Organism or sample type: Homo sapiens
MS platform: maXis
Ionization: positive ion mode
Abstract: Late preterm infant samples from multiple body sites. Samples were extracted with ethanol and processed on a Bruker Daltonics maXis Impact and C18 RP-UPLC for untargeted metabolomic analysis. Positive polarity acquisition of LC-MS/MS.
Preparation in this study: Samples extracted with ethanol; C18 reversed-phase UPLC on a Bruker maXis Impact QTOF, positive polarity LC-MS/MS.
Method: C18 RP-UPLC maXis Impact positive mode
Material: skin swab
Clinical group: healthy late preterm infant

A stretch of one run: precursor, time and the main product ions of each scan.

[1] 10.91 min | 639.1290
{117.0917, 545} / {380.2461, 893} / {389.2524, 708} / {409.2695, 766} / {438.2910, 963} / {447.2934, 884} / {467.3102, 999} / {496.3333, 620} / {505.3383, 793} / {525.3564, 661}

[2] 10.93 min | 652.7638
{249.0589, 85} / {337.1049, 999} / {338.1094, 209} / {621.4225, 103} / {648.4419, 75} / {648.7805, 158} / {649.1119, 975} / {649.4471, 666} / {649.7785, 267} / {652.7675, 85}

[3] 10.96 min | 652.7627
{117.0897, 63} / {337.1055, 999} / {338.1076, 187} / {447.2983, 71} / {505.3365, 90} / {563.3854, 77} / {648.7737, 186} / {649.1124, 675} / {649.4461, 552} / {649.7798, 201}

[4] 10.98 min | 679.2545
{243.1004, 25} / {270.8666, 29} / {288.8842, 30} / {337.1037, 369} / {338.1105, 95} / {365.1379, 999} / {366.1393, 267} / {367.1408, 51} / {677.4011, 61} / {677.4398, 45}

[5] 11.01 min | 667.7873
{175.1325, 35} / {365.1388, 37} / {371.2422, 40} / {380.2420, 44} / {389.2512, 60} / {438.2848, 41} / {447.2964, 47} / {467.3197, 37} / {467.8126, 35} / {667.7907, 999}

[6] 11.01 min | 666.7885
{365.1373, 81} / {389.2521, 98} / {409.2689, 89} / {428.2658, 84} / {445.2734, 102} / {496.3283, 118} / {563.3759, 84} / {621.4221, 137} / {622.4327, 85} / {666.7849, 999}

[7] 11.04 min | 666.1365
{117.0910, 802} / {157.1192, 702} / {351.2270, 903} / {389.2530, 736} / {409.2689, 702} / {438.2897, 748} / {447.2932, 999} / {467.3115, 865} / {563.3842, 681} / {663.4686, 903}

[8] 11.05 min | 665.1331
{175.1343, 495} / {313.1955, 565} / {389.2587, 729} / {409.2687, 771} / {438.2905, 811} / {445.2789, 550} / {496.3289, 999} / {505.3418, 680} / {525.3580, 540} / {563.3772, 580}

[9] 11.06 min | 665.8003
{117.0923, 808} / {389.2517, 908} / {409.2644, 815} / {438.2920, 565} / {438.7906, 456} / {447.2979, 999} / {467.3134, 461} / {505.3371, 811} / {563.3788, 895} / {621.4228, 461}

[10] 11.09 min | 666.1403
{186.1237, 658} / {389.2541, 954} / {409.2664, 900} / {438.2880, 953} / {447.2935, 981} / {467.3100, 865} / {496.3295, 999} / {505.3359, 994} / {563.3823, 778} / {621.4232, 867}

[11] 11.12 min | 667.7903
{380.2478, 33} / {389.2528, 39} / {409.2656, 37} / {438.2899, 35} / {447.2965, 43} / {467.3073, 38} / {505.3378, 34} / {563.3782, 34} / {621.4185, 38} / {667.7913, 999}

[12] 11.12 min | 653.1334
{108.0853, 232} / {117.0916, 190} / {137.1068, 156} / {157.1192, 115} / {175.1333, 216} / {337.1052, 999} / {338.1116, 203} / {447.2936, 127} / {505.3369, 110} / {563.3802, 85}

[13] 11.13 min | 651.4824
{108.0863, 282} / {115.0756, 196} / {117.0912, 221} / {157.1230, 179} / {175.1336, 231} / {337.1055, 999} / {338.1096, 182} / {648.1099, 446} / {648.4435, 650} / {648.7766, 322}

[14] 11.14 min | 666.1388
{117.0911, 565} / {380.2487, 568} / {389.2533, 999} / {409.2677, 619} / {438.2922, 799} / {447.2931, 879} / {467.3104, 859} / {505.3382, 723} / {563.3790, 758} / {621.4194, 680}

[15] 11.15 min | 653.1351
{87.0451, 115} / {108.0867, 269} / {117.0908, 277} / {137.1054, 159} / {157.1227, 130} / {175.1327, 168} / {233.1756, 134} / {337.1054, 999} / {338.1075, 176} / {447.2990, 155}

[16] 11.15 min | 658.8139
{117.0911, 434} / {351.2256, 369} / {380.2477, 734} / {389.2509, 574} / {409.2688, 999} / {438.2897, 779} / {447.2945, 862} / {467.3080, 617} / {467.8112, 373} / {496.3311, 584}

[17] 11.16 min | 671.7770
{203.0935, 36} / {365.1447, 24} / {621.4233, 27} / {667.4645, 40} / {667.7886, 158} / {668.1234, 999} / {668.4604, 751} / {668.7913, 304} / {669.1253, 129} / {669.4558, 30}

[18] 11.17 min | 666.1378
{380.2464, 978} / {389.2523, 782} / {409.2689, 837} / {438.2902, 987} / {447.2944, 902} / {467.3109, 999} / {496.3339, 673} / {505.3316, 975} / {563.3782, 778} / {621.4211, 946}

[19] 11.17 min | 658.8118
{380.2477, 653} / {389.2533, 743} / {409.2682, 800} / {438.2890, 999} / {438.7892, 546} / {447.2944, 893} / {467.3115, 964} / {496.3328, 560} / {505.3380, 584} / {525.3550, 476}

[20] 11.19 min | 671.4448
{365.1477, 13} / {505.3298, 12} / {563.3821, 19} / {667.4550, 77} / {667.7902, 805} / {668.1250, 999} / {668.4602, 607} / {668.7958, 225} / {669.1273, 76} / {669.4610, 25}

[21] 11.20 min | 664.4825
{117.0911, 542} / {380.2468, 740} / {409.2676, 603} / {438.2876, 908} / {447.2958, 999} / {467.3121, 673} / {505.3386, 818} / {525.3514, 622} / {563.3740, 662} / {621.4204, 841}

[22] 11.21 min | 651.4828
{108.0863, 282} / {117.0909, 140} / {137.1071, 190} / {157.1234, 145} / {166.1291, 152} / {175.1317, 155} / {337.1058, 999} / {338.1111, 284} / {563.3755, 122} / {648.4412, 169}

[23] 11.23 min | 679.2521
{174.0727, 43} / {204.0938, 36} / {337.1060, 436} / {338.1073, 72} / {365.1375, 999} / {366.1433, 257} / {496.3344, 31} / {676.7869, 129} / {677.1229, 105} / {677.4426, 79}

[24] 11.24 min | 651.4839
{108.0860, 234} / {115.0747, 80} / {117.0917, 105} / {157.1199, 124} / {175.1331, 130} / {337.1060, 999} / {338.1099, 186} / {389.2512, 81} / {447.2975, 100} / {648.4409, 94}

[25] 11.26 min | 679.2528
{337.1062, 518} / {338.1114, 80} / {365.1376, 999} / {366.1350, 211} / {438.2870, 66} / {505.3382, 41} / {676.7852, 207} / {677.1212, 154} / {677.4131, 80} / {677.4609, 183}

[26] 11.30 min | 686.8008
{117.0889, 36} / {331.2083, 42} / {337.1074, 35} / {389.2510, 37} / {409.2667, 69} / {438.2867, 37} / {447.2936, 51} / {621.4203, 39} / {679.4579, 49} / {686.8030, 999}

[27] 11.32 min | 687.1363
{115.0745, 32} / {409.2681, 31} / {438.2867, 37} / {447.2930, 34} / {467.8138, 43} / {496.3270, 44} / {505.3377, 39} / {621.4221, 45} / {679.4686, 45} / {687.1396, 999}

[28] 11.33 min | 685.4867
{389.2543, 519} / {409.2703, 567} / {438.2901, 999} / {447.2962, 519} / {467.3070, 542} / {496.3284, 464} / {505.3323, 628} / {525.3459, 389} / {563.3808, 488} / {679.4626, 644}

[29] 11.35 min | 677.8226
{157.1022, 79} / {337.1051, 561} / {365.1372, 999} / {366.1398, 206} / {380.2484, 112} / {409.2663, 131} / {438.2905, 108} / {447.2958, 93} / {467.3134, 112} / {496.3309, 117}

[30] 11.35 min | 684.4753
{175.1359, 574} / {380.2439, 691} / {389.2499, 737} / {409.2680, 999} / {438.2893, 861} / {447.2906, 628} / {467.3082, 924} / {505.3418, 679} / {525.3508, 586} / {679.4650, 723}

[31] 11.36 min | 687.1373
{389.2511, 33} / {409.2666, 33} / {438.2881, 38} / {447.2910, 52} / {467.3104, 59} / {467.8137, 33} / {505.3376, 37} / {525.3563, 31} / {679.4610, 36} / {687.1369, 999}

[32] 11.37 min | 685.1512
{117.0905, 550} / {389.2510, 824} / {409.2641, 759} / {438.2899, 765} / {447.2961, 939} / {467.3144, 717} / {496.3331, 781} / {505.3356, 838} / {563.3816, 623} / {679.4570, 999}

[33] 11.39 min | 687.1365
{380.2443, 33} / {409.2701, 32} / {438.2878, 48} / {447.2949, 49} / {467.3095, 38} / {505.3345, 39} / {563.3782, 36} / {621.4162, 36} / {679.4612, 46} / {687.1376, 999}

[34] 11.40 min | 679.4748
{337.1070, 399} / {365.1369, 999} / {366.1389, 300} / {380.2487, 175} / {389.2524, 206} / {409.2678, 185} / {438.2892, 281} / {447.2946, 268} / {467.3125, 287} / {496.3309, 242}

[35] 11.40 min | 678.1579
{337.1056, 436} / {365.1382, 999} / {366.1412, 173} / {389.2544, 160} / {409.2677, 209} / {438.2876, 257} / {447.2947, 230} / {467.3099, 183} / {505.3353, 185} / {525.3522, 143}

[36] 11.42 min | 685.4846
{389.2499, 631} / {409.2711, 833} / {438.2887, 900} / {447.2960, 999} / {467.3102, 988} / {496.3336, 784} / {505.3356, 759} / {563.3785, 680} / {621.4201, 715} / {679.4650, 853}

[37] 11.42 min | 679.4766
{337.1044, 439} / {365.1371, 999} / {366.1399, 330} / {380.2452, 209} / {409.2661, 303} / {438.2903, 370} / {447.2931, 259} / {467.3104, 329} / {505.3401, 234} / {563.3779, 209}

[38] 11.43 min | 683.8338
{380.2458, 590} / {409.2698, 999} / {438.2881, 838} / {447.2943, 700} / {467.3104, 654} / {496.3325, 824} / {505.3333, 570} / {563.3777, 580} / {621.4174, 649} / {679.4647, 696}

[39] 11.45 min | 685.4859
{389.2531, 774} / {409.2681, 999} / {438.2884, 921} / {447.2930, 970} / {467.3121, 900} / {496.3311, 707} / {505.3380, 772} / {563.3751, 716} / {621.4199, 823} / {679.4609, 890}

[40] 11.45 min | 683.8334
{389.2528, 600} / {409.2678, 999} / {438.2909, 865} / {447.2941, 782} / {467.3095, 798} / {496.3302, 817} / {505.3381, 649} / {563.3792, 599} / {621.4197, 604} / {679.4639, 644}

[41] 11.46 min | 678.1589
{337.1043, 476} / {365.1371, 999} / {380.2452, 219} / {389.2519, 180} / {409.2702, 233} / {438.2896, 359} / {447.2955, 286} / {467.3087, 350} / {496.3317, 303} / {496.8339, 185}

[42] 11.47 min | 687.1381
{389.2511, 36} / {409.2693, 43} / {438.2878, 48} / {447.2943, 45} / {467.3091, 47} / {496.3319, 32} / {563.3773, 32} / {621.4186, 31} / {679.4590, 40} / {687.1378, 999}

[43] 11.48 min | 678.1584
{337.1045, 412} / {365.1371, 999} / {380.2484, 264} / {389.2515, 217} / {409.2681, 322} / {438.2881, 321} / {447.2939, 226} / {467.3106, 289} / {496.3334, 305} / {505.3362, 199}

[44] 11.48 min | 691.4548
{365.1481, 35} / {563.3783, 41} / {621.4169, 62} / {679.4731, 32} / {687.1439, 60} / {687.4712, 169} / {687.8070, 999} / {688.1399, 490} / {688.4755, 286} / {688.8114, 65}

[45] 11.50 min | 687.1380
{380.2474, 28} / {409.2680, 31} / {438.2896, 39} / {447.2929, 40} / {467.3109, 37} / {496.3311, 30} / {505.3354, 32} / {621.4213, 36} / {679.4601, 38} / {687.1374, 999}

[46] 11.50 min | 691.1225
{203.0941, 23} / {621.4217, 28} / {679.4624, 27} / {687.1400, 129} / {687.4722, 999} / {687.7054, 22} / {687.8068, 771} / {688.1412, 452} / {688.4752, 149} / {688.8105, 28}

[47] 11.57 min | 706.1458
{365.1357, 999} / {366.1386, 201} / {380.2469, 57} / {438.2894, 63} / {467.3144, 50} / {496.3252, 95} / {496.8262, 66} / {525.8594, 57} / {679.4650, 65} / {706.1507, 922}

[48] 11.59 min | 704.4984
{365.1368, 999} / {366.1328, 110} / {380.2372, 77} / {389.2473, 88} / {409.2685, 99} / {438.2895, 82} / {438.7921, 103} / {467.3153, 115} / {554.8734, 100} / {679.4623, 100}

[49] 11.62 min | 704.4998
{365.1367, 999} / {366.1423, 146} / {380.2451, 207} / {409.2689, 173} / {438.2912, 116} / {447.2923, 147} / {505.3413, 123} / {525.3534, 130} / {621.4183, 129} / {679.4551, 151}

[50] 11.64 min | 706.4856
{117.0901, 34} / {365.1361, 274} / {366.1431, 60} / {409.2717, 44} / {438.2892, 47} / {447.2987, 70} / {496.3268, 49} / {505.3327, 45} / {621.4171, 39} / {706.4832, 999}

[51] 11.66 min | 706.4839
{365.1377, 238} / {366.1411, 36} / {389.2538, 36} / {409.2659, 48} / {438.2884, 56} / {447.2933, 33} / {467.3080, 36} / {467.8141, 36} / {563.3769, 32} / {706.4836, 999}

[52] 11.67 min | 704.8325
{365.1371, 999} / {380.2484, 176} / {389.2556, 166} / {438.2911, 167} / {447.2935, 293} / {467.3109, 337} / {467.8113, 159} / {496.3306, 197} / {563.3785, 164} / {679.4642, 225}

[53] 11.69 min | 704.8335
{365.1373, 999} / {380.2486, 350} / {389.2521, 323} / {409.2701, 351} / {438.2893, 311} / {447.2957, 327} / {496.3294, 397} / {505.3367, 272} / {563.3804, 280} / {621.4231, 295}

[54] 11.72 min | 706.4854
{365.1369, 82} / {409.2678, 36} / {438.2881, 54} / {447.2953, 45} / {467.3104, 44} / {496.3297, 36} / {505.3342, 28} / {525.3529, 38} / {679.4633, 44} / {706.4850, 999}

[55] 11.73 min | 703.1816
{365.1382, 819} / {380.2453, 567} / {389.2488, 585} / {409.2713, 771} / {438.2894, 999} / {447.2923, 640} / {467.3104, 754} / {496.3351, 664} / {505.3342, 555} / {679.4602, 574}

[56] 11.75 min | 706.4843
{365.1377, 75} / {380.2451, 32} / {409.2672, 35} / {438.2894, 42} / {447.2957, 37} / {467.3112, 42} / {496.3330, 39} / {621.4186, 27} / {679.4622, 28} / {706.4843, 999}

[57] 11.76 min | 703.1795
{365.1357, 683} / {380.2469, 558} / {389.2524, 487} / {409.2682, 999} / {438.2868, 718} / {467.3117, 667} / {496.3300, 755} / {525.3511, 643} / {621.4198, 531} / {679.4639, 561}

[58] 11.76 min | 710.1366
{365.1357, 90} / {366.1404, 34} / {706.1506, 85} / {706.4840, 999} / {706.8192, 896} / {706.9627, 16} / {707.1524, 634} / {707.4889, 205} / {707.8207, 80} / {708.1575, 18}

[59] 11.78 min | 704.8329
{365.1378, 943} / {389.2523, 696} / {409.2683, 999} / {438.2880, 990} / {447.2913, 739} / {467.3093, 965} / {496.3299, 708} / {505.3370, 771} / {621.4178, 653} / {679.4650, 815}

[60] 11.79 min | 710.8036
{365.1373, 214} / {366.1369, 97} / {505.3287, 40} / {655.3594, 33} / {706.4886, 57} / {706.8187, 215} / {707.1524, 999} / {707.4883, 575} / {707.8188, 248} / {708.1601, 81}

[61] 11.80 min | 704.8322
{365.1362, 999} / {409.2670, 699} / {438.2877, 761} / {447.2915, 675} / {467.3123, 745} / {496.3302, 641} / {525.3536, 685} / {563.3804, 541} / {621.4173, 540} / {679.4628, 641}

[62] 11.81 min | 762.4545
{706.0496, 30} / {706.1482, 942} / {706.4849, 999} / {706.8184, 587} / {707.1517, 255} / {707.4868, 138} / {707.8182, 47}

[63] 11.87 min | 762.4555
{706.1492, 782} / {706.4828, 999} / {706.8179, 665} / {707.1509, 212} / {707.4861, 159} / {707.8217, 34}

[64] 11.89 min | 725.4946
{380.2448, 72} / {409.2689, 55} / {438.2943, 58} / {467.3032, 73} / {496.3336, 60} / {679.4677, 67} / {706.8245, 94} / {725.4940, 999}

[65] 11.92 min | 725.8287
{409.2596, 34} / {447.2993, 50} / {467.3129, 43} / {496.3214, 52} / {706.1470, 60} / {706.4811, 67} / {725.8291, 999}

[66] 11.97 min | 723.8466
{233.1751, 654} / {467.2982, 563} / {467.8105, 999} / {496.3339, 785} / {496.8330, 554} / {505.3336, 659} / {525.3523, 649} / {621.4177, 649} / {679.4644, 699} / {680.4554, 627}

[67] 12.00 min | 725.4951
{380.2451, 56} / {389.2545, 31} / {409.2680, 26} / {409.7641, 33} / {447.2943, 27} / {496.3292, 31} / {525.3463, 27} / {554.3740, 33} / {621.4150, 29} / {725.4954, 999}

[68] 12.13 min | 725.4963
{117.0917, 16} / {380.2484, 27} / {409.2654, 33} / {438.2858, 17} / {447.2952, 18} / {467.3036, 23} / {496.3299, 21} / {525.3522, 27} / {679.4675, 19} / {725.4976, 999}

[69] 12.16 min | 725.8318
{226.9514, 13} / {380.2461, 10} / {409.2670, 13} / {438.2926, 18} / {447.2883, 9} / {496.3291, 16} / {496.8334, 14} / {706.1456, 13} / {706.4848, 10} / {725.8312, 999}

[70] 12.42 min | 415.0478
{105.0343, 272} / {149.0595, 999} / {150.0605, 74} / {150.9835, 112} / {176.9999, 46} / {195.0104, 65} / {212.9837, 139} / {238.9989, 165} / {265.0144, 68} / {283.0235, 246}

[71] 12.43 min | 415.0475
{105.0338, 248} / {149.0595, 999} / {150.0624, 98} / {150.9853, 110} / {195.0094, 78} / {212.9829, 83} / {230.9944, 43} / {238.9998, 155} / {265.0146, 49} / {283.0266, 219}
